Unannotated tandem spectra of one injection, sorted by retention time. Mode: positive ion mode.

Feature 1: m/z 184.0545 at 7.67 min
++++ (above 70% of base peak): m/z 161.036	170.043
+++ (30-70%): m/z 159.967	179.049
++ (10-30%): m/z 84.957	113.964	115.972	141.061	143.992	152.060	155.083	161.098	173.040	182.050

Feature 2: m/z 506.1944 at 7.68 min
++++ (above 70% of base peak): m/z 266.156	506.196
+++ (30-70%): m/z 265.084	281.082
++ (10-30%): m/z 221.119	238.161	251.061	255.109	257.086	264.101	264.139	266.086	299.087	313.145

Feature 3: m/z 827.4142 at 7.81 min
++++ (above 70% of base peak): m/z 507.178
+++ (30-70%): m/z 508.182
++ (10-30%): m/z 265.086
+ (below 10%): m/z 163.150	259.105	266.088	357.917	471.918	509.190	510.167	530.741	539.169	567.347	585.201

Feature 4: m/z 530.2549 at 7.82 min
++++ (above 70% of base peak): m/z 189.056	485.196
++ (10-30%): m/z 203.070	229.087	255.100	258.077	283.129	286.073	486.201	528.163
+ (below 10%): m/z 190.062	269.121	309.152	530.253

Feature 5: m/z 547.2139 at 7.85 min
++++ (above 70% of base peak): m/z 319.131
++ (10-30%): m/z 320.134
+ (below 10%): m/z 212.103	229.089	233.080	233.128	250.157	251.069	266.158	269.074	297.165	320.014	428.147	529.280

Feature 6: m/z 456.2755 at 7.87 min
++++ (above 70% of base peak): m/z 115.076	456.275
++ (10-30%): m/z 229.087	294.139
+ (below 10%): m/z 121.031	159.047	180.072	182.823	230.087	250.161	278.139	303.067	454.193	454.261

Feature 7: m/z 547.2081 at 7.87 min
++++ (above 70% of base peak): m/z 319.133
++ (10-30%): m/z 268.171	320.134
+ (below 10%): m/z 98.984	182.094	184.113	198.129	212.109	250.159	251.071	251.161	266.156	533.318	544.210

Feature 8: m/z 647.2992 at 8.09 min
++++ (above 70% of base peak): m/z 349.142
+++ (30-70%): m/z 321.147
++ (10-30%): m/z 322.151	350.146
+ (below 10%): m/z 81.031	125.057	243.174	244.176	253.083	323.162	345.241	346.242	351.143	367.156

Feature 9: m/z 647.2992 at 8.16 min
++++ (above 70% of base peak): m/z 349.142
+++ (30-70%): m/z 321.148
++ (10-30%): m/z 322.151	345.242	346.245	350.145
+ (below 10%): m/z 81.030	125.057	243.175	244.175	323.150	347.245	349.051	351.148

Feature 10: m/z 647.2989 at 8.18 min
++++ (above 70% of base peak): m/z 349.141
+++ (30-70%): m/z 321.147
++ (10-30%): m/z 322.151	345.244	346.248	350.146
+ (below 10%): m/z 81.030	125.058	147.117	243.174	244.177	347.251	351.151	367.150

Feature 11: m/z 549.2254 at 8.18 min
++++ (above 70% of base peak): m/z 321.148
++ (10-30%): m/z 266.159	322.154
+ (below 10%): m/z 181.089	208.113	233.117	248.140	251.067	252.074	322.116	361.175	461.240	501.234	547.299

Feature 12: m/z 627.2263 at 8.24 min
++++ (above 70% of base peak): m/z 289.123
++ (10-30%): m/z 247.086	248.096	290.126	624.280
+ (below 10%): m/z 219.093	232.104	249.095	288.116	291.135	327.163	338.111	339.105	588.247

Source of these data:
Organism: Citrus sinensis
MS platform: maXis 4G
Preparation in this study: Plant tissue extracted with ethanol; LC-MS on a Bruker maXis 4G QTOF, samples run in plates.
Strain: Hamlin
Material: Roots
Genotype: rootstock: Swingle
Hlb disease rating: 1
Health: Survivor
Title: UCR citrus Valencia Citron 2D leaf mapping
